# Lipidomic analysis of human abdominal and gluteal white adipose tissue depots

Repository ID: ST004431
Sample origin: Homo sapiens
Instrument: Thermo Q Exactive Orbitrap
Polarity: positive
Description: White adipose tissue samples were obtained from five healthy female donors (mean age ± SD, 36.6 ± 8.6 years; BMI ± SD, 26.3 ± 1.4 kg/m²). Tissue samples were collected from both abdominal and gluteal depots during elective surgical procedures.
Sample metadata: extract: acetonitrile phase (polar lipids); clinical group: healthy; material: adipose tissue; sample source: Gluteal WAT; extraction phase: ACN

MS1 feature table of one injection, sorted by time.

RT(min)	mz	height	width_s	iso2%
10.33	773.5497	1.2e5	32	-
10.33	531.4420	1.2e5	35	-
10.33	714.4686	9.6e4	48	-
10.38	860.5712	5.3e5	16	-
10.38	778.0743	5.1e5	13	-
10.38	822.5996	4.6e5	24	-
10.38	784.6607	3.8e5	13	-
10.38	882.5595	3.6e5	13	-
10.38	754.6733	3.3e5	13	-
10.38	753.5234	2.7e5	16	-
10.38	785.0551	2.6e5	11	-
10.38	531.4878	2.3e5	11	-
10.38	785.6479	1.4e5	13	-
10.38	796.0852	1.3e5	13	-
10.38	886.6318	1.3e5	11	-
10.38	454.2927	1.1e5	40	-
10.38	502.3748	1.1e5	422	-
10.38	385.1785	8.3e4	22	-
10.42	782.0780	5.4e5	11	-
10.42	776.0986	4.6e5	11	-
10.42	911.5703	4.2e5	16	-
10.42	798.0650	3.1e5	13	-
10.42	924.5313	2.8e5	13	-
10.42	751.6032	2.1e5	16	-
10.42	873.5314	2.0e5	16	-
10.42	895.5472	1.5e5	13	-
10.42	682.3653	1.5e5	30	-
10.42	342.3734	1.2e5	54	-
10.42	979.5575	1.2e5	11	-
10.42	270.9780	1.2e5	19	-
10.42	514.4835	1.1e5	32	-
10.42	309.2059	1.0e5	19	-
10.47	862.5565	3.6e5	16	-
10.47	802.5588	2.2e5	16	-
10.47	376.3061	1.1e5	24	-
10.47	294.2409	1.0e5	27	-
10.51	521.3822	4.7e5	40	-
10.51	473.3997	4.6e5	16	-
10.51	818.5674	4.2e5	35	-
10.51	425.4109	2.1e5	11	-
10.51	358.2015	1.7e5	30	-
10.51	368.8831	1.4e5	35	-
10.51	299.1104	1.3e5	30	-
10.51	737.5340	1.1e5	30	-
10.51	437.8758	9.6e4	11	-
10.51	319.2845	7.1e4	21	-
10.56	518.4576	5.5e5	16	-
10.56	882.6068	5.4e5	11	-
10.56	838.5577	2.6e5	13	-
10.56	420.8854	1.8e5	43	-
10.56	488.8732	1.5e5	27	-
10.56	425.2153	1.4e5	48	-
10.56	447.9046	1.4e5	30	-
10.56	408.2304	1.3e5	35	-
10.56	850.7867	1.3e5	32	-
10.56	634.8776	1.2e5	24	-
10.60	739.5745	4.1e5	21	-
10.60	546.4872	3.1e5	13	-
10.60	524.5049	3.0e5	11	-
10.60	932.6246	2.2e5	11	-
10.60	379.9170	1.3e5	40	-
10.60	556.5311	1.3e5	30	-
10.60	293.2111	1.0e5	13	-
10.65	884.5744	2.0e5	11	-
10.65	528.4997	1.7e5	37	-
10.65	388.2548	9.4e4	21	-
10.69	858.5595	3.8e5	19	-
10.69	862.4932	2.5e5	16	-
10.69	511.4731	2.1e5	37	-
10.69	900.5316	2.0e5	19	-
10.69	930.4821	1.8e5	11	-
10.69	535.4335	1.7e5	13	-
10.69	556.4948	1.5e5	13	-
10.74	593.4194	4.6e5	21	-
10.74	561.4504	3.7e5	21	-
10.74	638.6106	3.4e5	13	-
10.74	904.4673	2.9e5	13	-
10.74	762.5443	2.0e5	13	-
10.74	850.5393	1.5e5	16	-
10.74	786.0631	1.1e5	13	-
10.74	288.2538	1.0e5	27	-
10.78	600.5213	5.7e5	24	-
10.78	856.5060	4.9e5	16	-
10.78	742.6300	4.9e5	21	-
10.78	605.5513	4.3e5	13	-
10.78	607.3919	4.2e5	13	-
10.78	583.5113	3.8e5	11	-
10.78	897.6279	3.3e5	13	-
10.78	606.5544	3.3e5	11	-
10.78	753.4245	3.0e5	11	-
10.78	365.2779	3.0e5	126	-
10.78	608.3941	2.9e5	11	-
10.78	1040.6960	2.7e5	11	-
10.78	582.5110	2.6e5	24	-
10.78	714.5395	2.4e5	19	-
10.78	704.5221	1.8e5	11	-
10.78	669.6225	1.8e5	16	-
10.78	853.4678	1.6e5	16	-
10.78	313.2376	1.4e5	571	-
10.78	371.3275	1.2e5	75	-
10.78	268.2121	9.9e4	62	-
10.78	275.2584	9.4e4	40	-
10.83	708.5768	3.8e5	11	-
10.83	856.5849	3.1e5	13	-
10.83	668.6197	2.5e5	19	-
10.83	924.4954	2.2e5	13	-
10.83	806.6063	2.2e5	27	-
10.83	255.2322	1.0e5	201	-
10.83	285.2065	1.0e5	24	-
10.87	861.5778	1.1e5	13	-
10.87	252.1890	1.0e5	54	-
10.92	533.4555	3.1e5	37	-
10.92	547.4725	2.3e5	13	-
10.96	770.5122	5.0e5	13	-
10.96	587.4662	4.0e5	24	-
10.96	608.5259	3.6e5	11	-
10.96	613.4814	3.4e5	13	-
10.96	358.2017	1.8e5	13	-
10.96	488.8735	1.3e5	13	-
10.96	522.3854	1.1e5	11	-
10.96	302.1449	1.0e5	13	-
10.96	432.2817	8.6e4	21	-
10.96	270.9781	7.5e4	11	-
11.01	439.3155	1.2e5	199	-
11.01	565.3879	1.1e5	13	-
11.01	682.3655	1.1e5	13	-
11.05	858.5990	5.6e5	30	-
11.05	812.4802	3.9e5	13	-
11.05	725.5594	3.9e5	51	-
11.05	834.5593	2.4e5	13	-
11.05	862.6322	1.6e5	29	-
11.05	416.3742	1.6e5	16	-
11.05	824.6193	1.3e5	13	-
11.05	314.1472	1.1e5	54	-
11.09	786.5255	4.5e5	13	-
11.09	730.5392	2.9e5	11	-
11.09	775.0729	2.7e5	13	-
11.09	894.5609	2.1e5	13	-
11.09	826.5588	2.0e5	11	-
11.09	800.0788	1.9e5	11	-
11.09	788.0802	1.8e5	11	-
11.14	550.2186	5.4e5	16	-
11.14	782.0602	2.5e5	16	-
11.14	801.0865	2.3e5	13	-
11.14	774.0638	1.7e5	16	-
11.14	759.9171	1.2e5	13	-
11.18	986.5289	3.1e5	21	-
11.18	817.0624	2.9e5	13	-
11.18	1162.8590	2.9e5	11	-
11.18	773.0803	2.4e5	13	-
11.18	902.5186	2.0e5	16	-
11.18	761.2753	1.7e5	13	-
11.18	598.5049	1.7e5	13	-
11.18	513.4193	9.5e4	30	-
11.23	759.0737	3.7e5	16	-
11.23	859.6036	2.7e5	30	-
11.23	634.5416	2.2e5	19	-
11.23	880.5358	2.1e5	16	-
11.23	833.0855	1.8e5	11	-
11.23	1054.5202	1.8e5	21	-
11.23	804.0579	1.4e5	11	-
11.23	841.5687	1.2e5	11	-
11.23	277.1286	1.0e5	24	-
11.27	795.0696	4.9e5	14	-
11.27	820.5830	4.1e5	32	-
11.27	783.6364	4.0e5	30	-
11.27	892.5263	2.9e5	19	-
11.27	917.5612	2.6e5	19	-
11.27	968.5584	2.2e5	11	-
11.27	814.5101	1.9e5	11	-
11.27	822.0907	1.8e5	19	-
11.27	908.5141	1.7e5	16	-
11.32	757.0555	2.2e5	11	-
11.32	546.4563	2.1e5	11	-
11.32	759.6089	2.0e5	11	-
11.32	502.3753	1.2e5	24	-
11.36	749.5303	5.2e5	16	-
11.36	343.2960	3.1e5	514	-
11.36	771.5122	1.6e5	13	-
11.36	581.5631	1.1e5	11	-
11.41	821.5819	3.0e5	32	-
11.41	788.5165	2.4e5	11	-
11.41	639.4968	1.6e5	19	-
11.41	694.4960	9.9e4	29	-
11.45	804.5839	2.4e5	35	-
11.45	736.5285	2.4e5	14	-
11.49	762.5029	4.3e5	13	-
11.49	781.0866	1.9e5	11	-
11.49	550.6298	1.7e5	32	-
11.49	847.5951	1.5e5	13	-
11.49	955.7601	1.5e5	64	-
11.49	830.4929	1.4e5	13	-
11.49	786.7420	1.4e5	13	-
11.49	432.2817	8.9e4	388	-
11.49	656.5823	8.1e4	32	-
11.54	866.5402	5.6e5	13	-
11.54	880.5067	4.7e5	13	-
11.54	944.5604	4.7e5	19	-
11.54	706.5754	4.2e5	16	-
11.54	688.5271	2.8e5	16	-
